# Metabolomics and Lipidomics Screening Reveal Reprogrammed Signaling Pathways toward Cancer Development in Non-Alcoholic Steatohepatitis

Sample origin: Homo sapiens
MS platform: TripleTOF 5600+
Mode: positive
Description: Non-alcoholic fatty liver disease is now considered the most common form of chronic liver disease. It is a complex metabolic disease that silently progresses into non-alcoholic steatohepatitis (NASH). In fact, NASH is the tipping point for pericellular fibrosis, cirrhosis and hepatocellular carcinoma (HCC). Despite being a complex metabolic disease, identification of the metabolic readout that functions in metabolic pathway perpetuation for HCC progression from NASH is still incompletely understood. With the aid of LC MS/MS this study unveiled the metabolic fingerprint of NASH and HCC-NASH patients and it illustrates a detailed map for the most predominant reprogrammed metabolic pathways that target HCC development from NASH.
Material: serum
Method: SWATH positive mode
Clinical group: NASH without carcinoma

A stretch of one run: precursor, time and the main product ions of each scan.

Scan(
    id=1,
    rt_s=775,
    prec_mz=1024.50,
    peak_list={
    1000.912: 20.5,
    1003.520: 21.5,
    1003.756: 19.6,
    1003.952: 25.4,
    1004.887: 19.9,
    1005.100: 48.3,
    1005.207: 47.8,
    1005.294: 23.2,
    1006.016: 36.9,
    1006.194: 21.5,
    1006.362: 23.2,
    1006.675: 100.0,
    1006.788: 53.0,
    1006.898: 19.3,
    1007.429: 24.5,
    1007.578: 43.8,
    1008.030: 63.1,
    1008.184: 46.5,
    1008.339: 22.8,
    1008.469: 35.0,
    1008.835: 24.2,
    1009.197: 19.3,
    1009.548: 45.8,
    1009.725: 22.4,
    1010.636: 19.3,
    1010.820: 21.6,
    1011.039: 29.2,
    1011.221: 32.0,
    1011.845: 19.9,
    1012.024: 24.2,
    1012.405: 20.7,
    1012.540: 25.9,
    1013.796: 20.9,
    1013.997: 32.8,
    1014.404: 21.0
}
)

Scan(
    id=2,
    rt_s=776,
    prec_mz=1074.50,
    peak_list={
    1045.514: 73.3,
    1051.324: 76.7,
    1051.693: 83.2,
    1052.845: 75.1,
    1057.233: 73.6,
    1058.997: 100.0,
    1060.696: 73.7,
    1061.134: 83.5,
    1062.092: 78.6,
    1062.552: 90.2
}
)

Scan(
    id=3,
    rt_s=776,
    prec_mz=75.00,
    peak_list={
    51.012: 8.0,
    53.003: 7.8,
    59.048: 100.0,
    60.049: 6.1,
    61.035: 17.7,
    69.046: 22.4,
    70.066: 7.4,
    72.045: 3.2
}
)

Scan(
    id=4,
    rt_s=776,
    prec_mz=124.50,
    peak_list={
    51.022: 5.6,
    53.038: 4.9,
    55.054: 4.5,
    57.071: 7.0,
    58.064: 45.5,
    59.049: 39.4,
    59.071: 12.1,
    61.028: 9.0,
    62.926: 4.3,
    65.037: 26.3,
    71.052: 12.2,
    72.078: 11.3,
    73.065: 9.9,
    77.038: 10.6,
    78.033: 5.3,
    79.056: 7.0,
    81.068: 4.3,
    83.086: 4.4,
    86.064: 6.2,
    89.059: 5.7,
    91.053: 11.5,
    92.050: 9.9,
    93.065: 8.1,
    96.089: 5.9,
    102.088: 4.9,
    106.067: 4.4,
    108.044: 7.5,
    109.009: 5.1,
    111.075: 3.8,
    114.093: 16.2,
    115.083: 3.9,
    118.086: 100.0,
    119.087: 4.0,
    120.088: 6.0,
    121.032: 17.4,
    122.089: 4.0
}
)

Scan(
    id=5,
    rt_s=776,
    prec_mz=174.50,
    peak_list={
    77.040: 41.5,
    84.960: 32.9,
    93.066: 31.1,
    105.034: 47.3,
    105.070: 36.6,
    107.052: 38.2,
    107.084: 23.8,
    115.053: 24.7,
    117.070: 26.0,
    121.025: 27.8,
    128.046: 20.7,
    130.065: 94.8,
    131.071: 24.9,
    133.065: 27.9,
    135.044: 79.2,
    135.100: 25.5,
    136.054: 36.1,
    137.104: 24.2,
    142.075: 27.2,
    149.026: 100.0,
    151.028: 25.3,
    152.059: 25.5,
    157.089: 25.8,
    158.097: 44.8,
    158.152: 31.9,
    161.099: 30.7,
    161.127: 23.2,
    162.115: 33.7,
    163.041: 29.5,
    163.081: 42.6,
    163.125: 23.4,
    169.076: 49.3,
    170.095: 23.9,
    171.101: 26.9,
    171.151: 22.5,
    172.101: 24.0
}
)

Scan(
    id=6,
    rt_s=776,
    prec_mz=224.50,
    peak_list={
    69.070: 6.0,
    77.039: 4.7,
    81.068: 5.1,
    91.053: 5.4,
    93.069: 5.9,
    105.033: 13.5,
    109.102: 4.5,
    121.027: 4.5,
    128.059: 5.9,
    129.072: 8.1,
    130.067: 6.0,
    135.044: 5.3,
    139.037: 6.9,
    147.076: 4.2,
    147.119: 4.8,
    149.022: 21.7,
    153.053: 9.2,
    159.066: 13.3,
    163.074: 28.0,
    164.079: 4.6,
    165.056: 7.2,
    172.089: 6.0,
    177.054: 4.8,
    177.125: 6.0,
    181.086: 100.0,
    182.088: 7.3,
    193.155: 7.7,
    203.143: 9.1,
    204.125: 4.7,
    205.159: 19.9,
    209.154: 5.3,
    210.191: 5.6,
    217.108: 7.2,
    219.178: 9.8,
    220.184: 11.7,
    221.187: 4.4
}
)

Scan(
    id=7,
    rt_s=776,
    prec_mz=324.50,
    peak_list={
    85.030: 56.2,
    91.056: 36.5,
    112.896: 43.3,
    114.894: 34.3,
    133.078: 25.7,
    134.093: 31.3,
    145.102: 26.7,
    175.090: 31.6,
    181.091: 26.7,
    197.928: 28.1,
    223.126: 29.7,
    227.186: 23.8,
    231.112: 22.9,
    243.150: 44.9,
    257.174: 24.2,
    268.144: 26.0,
    269.130: 34.0,
    269.176: 23.5,
    281.254: 40.1,
    296.144: 38.3,
    297.134: 38.6,
    301.151: 24.7,
    303.181: 41.7,
    306.261: 23.6,
    309.192: 25.0,
    313.136: 29.6,
    314.151: 89.1,
    314.270: 25.2,
    315.209: 60.9,
    316.218: 27.0,
    316.255: 45.5,
    317.119: 37.0,
    318.280: 28.3,
    319.280: 25.5,
    320.295: 100.0,
    322.258: 47.0
}
)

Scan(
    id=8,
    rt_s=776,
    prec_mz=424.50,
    peak_list={
    112.895: 13.3,
    133.096: 13.5,
    149.027: 11.0,
    185.123: 13.9,
    201.146: 12.7,
    207.031: 13.6,
    211.142: 11.5,
    217.117: 11.7,
    221.085: 23.3,
    227.133: 10.1,
    281.050: 12.5,
    295.106: 18.0,
    299.148: 12.5,
    323.236: 10.8,
    327.235: 11.7,
    341.014: 20.3,
    341.247: 100.0,
    342.250: 14.7,
    359.256: 45.8,
    360.260: 13.2,
    383.229: 10.6,
    387.245: 10.7,
    393.192: 11.9,
    401.236: 14.9,
    407.187: 19.1,
    408.195: 11.0,
    409.191: 30.2,
    411.102: 14.7,
    412.307: 42.5,
    413.288: 15.2,
    414.304: 53.2,
    415.310: 22.4,
    417.257: 39.7,
    418.266: 20.4,
    419.222: 10.7,
    419.276: 17.8
}
)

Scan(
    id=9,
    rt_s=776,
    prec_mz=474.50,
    peak_list={
    126.022: 3.8,
    147.067: 8.2,
    201.163: 5.4,
    207.036: 7.3,
    215.180: 5.4,
    221.083: 7.7,
    223.066: 4.3,
    281.050: 7.7,
    295.103: 5.3,
    321.261: 4.2,
    339.267: 8.4,
    341.018: 19.8,
    342.019: 5.6,
    343.017: 4.5,
    369.117: 7.4,
    412.291: 5.3,
    414.305: 3.9,
    429.091: 13.1,
    430.087: 5.5,
    430.295: 6.3,
    431.087: 4.5,
    445.117: 16.8,
    446.118: 9.0,
    446.286: 5.3,
    447.121: 4.2,
    455.343: 3.9,
    459.165: 10.1,
    461.168: 4.1,
    462.151: 4.6,
    464.283: 100.0,
    465.217: 5.6,
    465.288: 30.5,
    466.286: 19.9,
    467.309: 6.0,
    471.193: 15.6,
    472.309: 7.5
}
)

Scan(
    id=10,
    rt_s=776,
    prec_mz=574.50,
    peak_list={
    227.122: 3.7,
    267.116: 8.1,
    281.134: 3.7,
    282.116: 11.2,
    285.126: 49.1,
    286.132: 12.9,
    287.142: 23.6,
    288.142: 4.4,
    297.124: 4.4,
    299.142: 61.1,
    300.143: 13.8,
    301.156: 7.6,
    327.236: 6.3,
    375.236: 28.0,
    376.237: 6.2,
    456.192: 3.5,
    490.214: 5.5,
    495.214: 3.7,
    508.228: 6.1,
    532.228: 3.5,
    550.241: 8.4,
    551.256: 15.7,
    552.281: 5.3,
    555.241: 4.6,
    555.304: 4.0,
    557.276: 4.7,
    559.293: 4.9,
    560.246: 14.1,
    560.446: 3.4,
    561.248: 6.5,
    562.236: 3.4,
    565.288: 3.8,
    567.264: 5.5,
    568.246: 100.0,
    569.252: 45.4,
    570.254: 13.7
}
)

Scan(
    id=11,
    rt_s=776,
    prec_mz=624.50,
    peak_list={
    89.060: 17.4,
    133.087: 33.4,
    177.114: 21.7,
    221.087: 14.3,
    221.139: 12.3,
    299.141: 36.9,
    355.071: 45.8,
    356.064: 15.7,
    357.068: 9.3,
    371.199: 32.8,
    381.313: 14.9,
    399.325: 9.4,
    414.299: 41.1,
    415.306: 11.4,
    417.336: 11.5,
    432.314: 15.2,
    450.313: 13.6,
    600.252: 9.8,
    601.306: 18.0,
    603.270: 17.4,
    607.229: 100.0,
    608.240: 40.7,
    609.235: 17.8,
    610.181: 76.3,
    611.184: 42.4,
    611.372: 12.6,
    612.174: 32.3,
    612.369: 10.2,
    613.174: 18.5,
    613.420: 9.6,
    617.279: 17.2,
    618.244: 11.6,
    618.392: 10.9,
    619.342: 75.0,
    620.358: 27.3,
    622.380: 13.0
}
)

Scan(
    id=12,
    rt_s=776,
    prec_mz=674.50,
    peak_list={
    89.060: 35.4,
    124.082: 15.6,
    133.087: 46.3,
    177.114: 39.3,
    221.139: 18.6,
    299.141: 59.7,
    315.100: 15.6,
    366.139: 15.0,
    429.091: 23.4,
    429.166: 74.6,
    491.315: 22.0,
    529.222: 22.0,
    576.200: 15.9,
    629.236: 24.0,
    647.247: 15.0,
    649.270: 25.7,
    651.207: 17.8,
    651.338: 17.8,
    652.322: 16.8,
    654.297: 18.3,
    655.365: 16.4,
    657.285: 34.8,
    661.195: 28.8,
    661.299: 27.4,
    662.296: 23.6,
    663.295: 23.6,
    664.316: 50.2,
    665.295: 45.5,
    666.272: 22.3,
    666.387: 35.5,
    667.351: 100.0,
    668.359: 44.2,
    669.343: 19.0,
    670.197: 15.6,
    671.219: 28.1,
    672.207: 19.0
}
)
